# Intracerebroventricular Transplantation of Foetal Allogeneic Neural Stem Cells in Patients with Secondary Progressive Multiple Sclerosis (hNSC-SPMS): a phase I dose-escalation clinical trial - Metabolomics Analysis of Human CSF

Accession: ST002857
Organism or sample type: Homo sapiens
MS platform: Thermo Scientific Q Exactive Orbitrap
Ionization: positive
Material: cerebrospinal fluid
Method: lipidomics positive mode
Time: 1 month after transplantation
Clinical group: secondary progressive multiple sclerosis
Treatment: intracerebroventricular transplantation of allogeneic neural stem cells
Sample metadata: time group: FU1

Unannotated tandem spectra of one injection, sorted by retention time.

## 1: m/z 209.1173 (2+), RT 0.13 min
(51.6373,6) | (53.6518,6) | (55.1447,7) | (61.1901,7) | (62.4325,7) | (87.1354,8) | (127.0312,9) | (128.0064,8) | (135.0805,59) | (136.7205,7) | (149.0237,13) | (163.6214,8) | (167.0553,100) | (179.4484,8) | (184.8448,8) | (198.3351,8)

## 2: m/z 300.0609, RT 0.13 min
(71.0357,56) | (95.0471,58) | (102.9318,77) | (211.2700,64) | (300.0618,100)

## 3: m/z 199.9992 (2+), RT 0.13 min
(56.9658,5) | (68.2857,4) | (89.9285,4) | (93.8291,5) | (96.2063,5) | (98.9758,61) | (114.9832,8) | (116.9862,80) | (132.9929,7) | (134.9965,100) | (135.0503,7) | (139.1788,4) | (153.0067,31) | (153.9673,19) | (158.0123,8) | (158.9731,5) | (176.9832,44)

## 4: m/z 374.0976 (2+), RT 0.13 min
(50.8485,43) | (51.8691,49) | (57.5827,44) | (58.6842,51) | (62.4398,48) | (68.8843,39) | (71.7190,41) | (87.2805,48) | (91.0581,100) | (288.0063,67)

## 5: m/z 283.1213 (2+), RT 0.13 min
(60.3259,14) | (90.4614,14) | (98.7201,15) | (109.4500,14) | (111.9258,16) | (115.1600,15) | (124.2293,14) | (131.3057,15) | (171.8597,15) | (181.0298,14) | (185.9732,19) | (220.0748,15) | (223.0638,60) | (225.0429,100) | (254.7240,18)

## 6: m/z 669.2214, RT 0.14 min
(59.0610,59) | (60.9806,57) | (78.0370,65) | (147.1231,67) | (282.0720,76) | (494.9435,78) | (590.7191,100)

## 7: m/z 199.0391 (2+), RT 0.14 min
(51.1621,21) | (51.2321,20) | (53.8884,26) | (55.3178,23) | (63.5064,23) | (97.8350,25) | (116.9723,67) | (116.9862,45) | (118.7486,25) | (120.5197,26) | (129.2294,26) | (134.9968,41) | (147.1126,27) | (175.9852,100) | (201.2392,27) | (214.9354,28)

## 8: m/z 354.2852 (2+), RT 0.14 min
(55.6755,46) | (76.0596,53) | (77.9294,56) | (103.0760,100) | (206.6181,54) | (216.6141,52) | (260.9731,64) | (275.5318,57)

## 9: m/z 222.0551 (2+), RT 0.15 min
(56.1250,11) | (58.6481,13) | (85.8344,13) | (98.9758,76) | (103.3956,14) | (115.3763,14) | (116.9862,69) | (117.1767,14) | (134.9967,100) | (143.5525,13) | (158.0124,51) | (176.0227,19) | (218.2245,18) | (228.5834,13)

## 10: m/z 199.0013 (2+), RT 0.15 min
(51.5652,25) | (52.1726,29) | (53.3117,27) | (56.4543,31) | (56.9655,33) | (61.1844,35) | (70.1456,37) | (71.0187,27) | (74.0968,34) | (74.3222,28) | (78.1480,33) | (81.2277,30) | (98.9757,36) | (109.1188,31) | (116.9722,55) | (116.9856,47) | (117.4306,28) | (121.6642,35) | (134.9966,62) | (175.9858,100)

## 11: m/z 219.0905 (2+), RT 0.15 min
(68.0197,18) | (88.4949,21) | (98.9758,63) | (116.9862,84) | (134.9962,100) | (149.2738,19) | (153.9669,24) | (154.0104,19) | (176.9832,36) | (177.0439,24)

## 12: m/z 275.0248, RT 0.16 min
(80.9482,19) | (98.9194,21) | (109.9589,16) | (119.0194,16) | (135.0024,100) | (166.1011,19) | (177.2010,16)

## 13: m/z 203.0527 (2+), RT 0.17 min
(62.9826,1) | (78.9617,1) | (82.9455,11) | (83.5367,1) | (84.0448,1) | (100.0761,3) | (114.0916,2) | (116.0707,1) | (119.0192,3) | (129.7391,1) | (137.0297,2) | (143.1180,2) | (161.0400,1) | (203.0525,100) | (217.0534,1)

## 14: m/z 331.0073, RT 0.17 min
(80.9483,25) | (96.9224,69) | (98.9195,28) | (104.9927,47) | (124.1313,20) | (171.0021,22) | (191.0407,100) | (292.7004,23)

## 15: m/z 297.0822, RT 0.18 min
(60.0022,14) | (62.9826,35) | (80.9485,36) | (91.0581,29) | (96.9224,19) | (98.9201,24) | (132.9874,24) | (140.1322,15) | (159.9508,18) | (181.0082,53) | (196.9495,15) | (227.2520,16) | (281.0506,22) | (283.0297,100) | (286.2968,16)

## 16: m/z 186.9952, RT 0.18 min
(104.9927,100)

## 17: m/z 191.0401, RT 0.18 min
(62.9825,3) | (167.0550,1) | (173.0297,16) | (191.0402,100)

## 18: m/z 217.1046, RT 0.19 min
(80.9484,1) | (96.9223,1) | (98.9194,2) | (135.0028,2) | (156.8970,1) | (176.0405,1) | (176.0656,2) | (217.1046,100)

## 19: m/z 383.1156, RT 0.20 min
(203.0525,100)

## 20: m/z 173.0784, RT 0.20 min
(72.9826,2) | (86.0971,3) | (109.1015,3) | (173.0785,100)

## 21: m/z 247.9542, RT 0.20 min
(80.9487,6) | (82.9456,100) | (104.9927,39) | (105.9961,34)

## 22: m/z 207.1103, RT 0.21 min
(62.9829,4) | (80.9486,5) | (105.0179,3) | (154.1102,3) | (207.1105,100)

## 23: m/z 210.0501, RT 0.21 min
(61.9623,6) | (80.0993,8) | (84.9074,7) | (117.9812,9) | (131.8913,8) | (164.0064,9) | (191.9100,8) | (199.9395,8) | (205.2476,9) | (210.0502,100)

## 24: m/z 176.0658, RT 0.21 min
(62.9825,10) | (86.9936,8) | (134.0190,76) | (135.0031,57) | (158.0289,10) | (176.0658,100)

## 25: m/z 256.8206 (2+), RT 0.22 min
(80.9485,100) | (82.9455,33) | (138.9065,6) | (140.9035,5)

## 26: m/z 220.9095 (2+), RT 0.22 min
(80.9485,100) | (104.9927,9)

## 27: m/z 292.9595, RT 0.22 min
(128.9536,100)

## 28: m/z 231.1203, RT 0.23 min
(62.9827,13) | (65.0297,9) | (80.9485,49) | (90.9769,8) | (112.0687,9) | (231.1201,100)

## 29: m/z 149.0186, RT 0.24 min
(62.9826,100) | (105.0338,15)

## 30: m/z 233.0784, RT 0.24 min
(56.0115,9) | (59.9402,9) | (62.9827,14) | (82.9455,13) | (89.9940,11) | (163.1563,11) | (192.0411,12) | (233.0795,100)

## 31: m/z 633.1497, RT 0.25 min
(80.9486,36) | (82.9456,35) | (91.0634,7) | (104.9927,94) | (128.9538,100) | (186.9950,63) | (244.9523,48) | (246.9509,69) | (268.9981,45) | (316.0887,9) | (316.2055,9) | (514.1717,9) | (633.1478,20)

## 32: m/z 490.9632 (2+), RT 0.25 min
(80.9485,68) | (82.9456,7) | (104.9927,100) | (128.9537,32) | (162.9510,6) | (186.9953,78) | (198.8628,6) | (244.9538,39) | (256.8208,4) | (268.9979,20)

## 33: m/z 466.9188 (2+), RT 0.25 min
(80.9485,99) | (104.9927,100) | (128.9535,36) | (162.9507,12) | (186.9954,43) | (220.9096,6) | (244.9539,60) | (268.9979,7)

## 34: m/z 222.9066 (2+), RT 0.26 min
(80.9486,100) | (82.9456,98) | (104.9928,21) | (164.9204,5) | (225.0428,15)

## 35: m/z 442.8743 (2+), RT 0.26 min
(80.9486,100) | (104.9928,60) | (128.9536,18) | (162.9509,9) | (186.9954,16) | (220.9099,21) | (244.9540,34)

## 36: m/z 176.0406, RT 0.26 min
(60.0566,8) | (62.9827,9) | (71.0695,11) | (86.9934,26) | (93.9141,8) | (102.8975,7) | (106.1159,9) | (108.9394,9) | (134.0188,100) | (135.0030,53) | (158.0307,14) | (162.8574,9) | (176.0418,40)

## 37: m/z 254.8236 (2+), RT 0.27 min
(80.9485,100) | (138.9065,8)

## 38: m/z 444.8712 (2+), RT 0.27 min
(80.9486,100) | (82.9456,47) | (91.0579,8) | (96.9222,11) | (104.9928,93) | (128.9537,28) | (162.9510,8) | (164.9480,5) | (167.0550,6) | (186.9956,24) | (220.9101,10) | (222.9062,17) | (244.9541,33) | (246.9511,16) | (359.0287,8)

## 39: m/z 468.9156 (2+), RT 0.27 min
(80.9485,44) | (82.9456,41) | (96.9225,8) | (104.9927,100) | (128.9534,24) | (162.9510,7) | (178.8997,5) | (186.9953,36) | (222.9063,5) | (244.9537,24) | (246.9507,31) | (268.9983,9)

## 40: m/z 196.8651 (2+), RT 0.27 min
(80.9485,100)

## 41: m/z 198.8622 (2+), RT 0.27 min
(80.9485,100) | (82.9456,51)

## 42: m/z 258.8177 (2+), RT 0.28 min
(80.9485,97) | (82.9456,100) | (140.9036,12) | (154.9690,5)

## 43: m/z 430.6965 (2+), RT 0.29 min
(80.9485,100) | (82.9456,16) | (138.9064,15) | (140.9035,5) | (196.8649,15) | (198.8622,13) | (254.8236,6) | (256.8198,8)

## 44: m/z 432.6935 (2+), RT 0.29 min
(80.9486,87) | (82.9456,39) | (104.9928,100) | (128.9537,10) | (138.9068,9) | (140.9034,7) | (186.9954,60) | (196.8654,8) | (198.8620,18) | (256.8214,6) | (268.9987,7)

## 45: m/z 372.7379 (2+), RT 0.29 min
(80.9485,100) | (82.9456,19) | (91.0580,7) | (138.9064,19) | (140.9034,10) | (196.8652,15) | (198.8619,12)

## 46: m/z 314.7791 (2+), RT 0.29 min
(80.9486,100) | (82.9456,27) | (138.9065,6) | (196.8652,5) | (198.8619,6)

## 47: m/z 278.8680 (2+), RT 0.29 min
(80.9485,100) | (104.9927,9)

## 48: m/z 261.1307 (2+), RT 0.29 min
(62.9826,11) | (80.9486,10) | (82.9456,21) | (96.9223,52) | (120.9664,2) | (261.1309,100)

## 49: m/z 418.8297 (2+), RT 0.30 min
(80.9486,100) | (104.9928,27) | (128.9539,4) | (138.9065,6) | (162.9510,4) | (196.8651,8) | (220.9094,21) | (244.9542,7)

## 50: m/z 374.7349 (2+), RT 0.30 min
(80.9485,100) | (82.9456,46) | (128.9537,28) | (138.9067,13) | (140.9034,16) | (196.8645,6) | (198.8625,17) | (200.8591,6)

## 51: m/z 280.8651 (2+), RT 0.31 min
(80.9485,100) | (82.9456,45) | (104.9927,15)

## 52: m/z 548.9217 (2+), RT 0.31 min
(80.9485,94) | (82.9456,8) | (104.9927,100) | (128.9537,52) | (162.9508,12) | (186.9954,72) | (196.8652,6) | (198.8626,8) | (220.9098,7) | (244.9538,89) | (254.8238,6) | (256.8206,11) | (268.9980,20)

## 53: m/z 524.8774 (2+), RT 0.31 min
(80.9485,100) | (104.9927,93) | (128.9535,51) | (162.9515,9) | (186.9953,37) | (220.9091,19) | (244.9539,78) | (244.9771,5) | (268.9995,8)

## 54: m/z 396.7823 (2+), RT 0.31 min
(80.9485,100) | (82.9455,27) | (104.9928,10) | (138.9062,11) | (140.9036,7) | (196.8657,8) | (198.8626,12) | (220.9092,13) | (222.9064,10)

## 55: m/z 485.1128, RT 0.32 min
(60.0375,8) | (62.9826,38) | (80.9485,15) | (96.9223,57) | (98.9196,44) | (104.9928,28) | (120.9662,12) | (128.9538,37) | (135.0030,15) | (144.9277,33) | (144.9846,16) | (191.0403,19) | (202.9436,16) | (204.9407,13) | (226.9882,18) | (279.9890,10) | (305.0161,11) | (485.1130,100)

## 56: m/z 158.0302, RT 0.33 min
(50.5102,26) | (53.3091,23) | (63.3875,31) | (70.2755,30) | (70.2942,27) | (72.4749,28) | (76.1283,29) | (91.5592,30) | (92.1551,51) | (158.0299,100)

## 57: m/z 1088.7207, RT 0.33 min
(80.9486,63) | (104.9926,100) | (136.8663,49) | (141.8387,51) | (244.9545,98) | (370.8616,61) | (393.4051,62) | (441.1328,55) | (505.2816,59) | (838.2042,61) | (1017.6758,58) | (1042.0276,56)

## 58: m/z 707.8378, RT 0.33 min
(53.0043,29) | (56.9836,32) | (80.9487,69) | (104.9926,100) | (122.9524,33) | (128.9533,37) | (216.0172,41) | (244.9530,56) | (321.9894,42) | (573.8765,42) | (575.7409,51)

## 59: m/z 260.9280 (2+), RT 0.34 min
(62.9826,21) | (80.9484,4) | (82.9455,6) | (96.9223,100) | (120.9665,5)

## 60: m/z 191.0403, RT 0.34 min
(62.9826,3) | (167.0555,1) | (173.0297,14) | (191.0402,100)

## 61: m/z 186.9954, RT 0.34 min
(104.9927,100)

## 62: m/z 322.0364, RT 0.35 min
(80.9487,4) | (158.0300,100)

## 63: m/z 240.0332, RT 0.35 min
(80.9486,5) | (158.0301,100) | (208.1309,8)
